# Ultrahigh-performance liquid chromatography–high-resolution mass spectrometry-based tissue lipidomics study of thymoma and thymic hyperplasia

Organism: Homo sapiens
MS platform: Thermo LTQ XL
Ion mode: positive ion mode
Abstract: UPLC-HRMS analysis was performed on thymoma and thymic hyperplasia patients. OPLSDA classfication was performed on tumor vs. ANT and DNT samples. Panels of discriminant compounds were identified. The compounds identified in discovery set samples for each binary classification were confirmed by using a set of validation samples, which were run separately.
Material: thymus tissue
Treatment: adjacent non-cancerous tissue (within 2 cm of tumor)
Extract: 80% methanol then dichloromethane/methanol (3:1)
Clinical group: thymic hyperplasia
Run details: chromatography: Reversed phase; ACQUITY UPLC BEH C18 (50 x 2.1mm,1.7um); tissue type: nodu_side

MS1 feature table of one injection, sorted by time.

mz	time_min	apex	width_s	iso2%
197.129	5.52	1.9e3	13	-
274.258	5.52	1.7e3	17	-
936.634	5.52	1.6e3	8	-
315.441	5.52	1.5e3	7	-
429.380	5.54	4.1e3	79	-
384.324	5.54	3.6e3	27	-
966.031	5.54	2.7e3	8	-
302.306	5.54	2.4e3	31	-
385.361	5.54	2.3e3	23	-
482.368	5.54	2.2e3	47	-
570.421	5.54	1.8e3	16	-
210.197	5.54	1.7e3	11	-
105.069	5.54	1.6e3	27	-
875.579	5.54	1.5e3	11	-
800.353	5.56	2.7e3	34	-
429.433	5.56	2.6e3	10	-
216.160	5.56	2.0e3	55	-
213.018	5.56	1.7e3	35	-
891.936	5.56	1.6e3	10	-
137.107	5.56	1.5e3	10	-
429.367	5.58	2.3e3	12	-
831.884	5.58	1.6e3	15	-
373.343	5.58	1.5e3	20	-
708.521	5.60	2.8e3	13	-
370.294	5.60	1.8e3	7	-
302.269	5.60	1.7e3	14	-
218.061	5.61	1.9e3	8	-
192.138	5.63	2.4e3	91	-
326.378	5.63	1.8e3	53	-
295.004	5.63	1.6e3	28	-
150.112	5.63	1.5e3	29	-
328.285	5.63	1.4e3	26	-
171.070	5.65	2.1e3	9	-
494.564	5.65	1.8e3	10	-
369.428	5.65	1.6e3	15	-
301.126	5.65	1.5e3	19	-
198.225	5.67	6.6e3	18	-
428.395	5.67	2.7e3	21	-
860.899	5.67	2.0e3	12	-
105.042	5.67	1.6e3	8	-
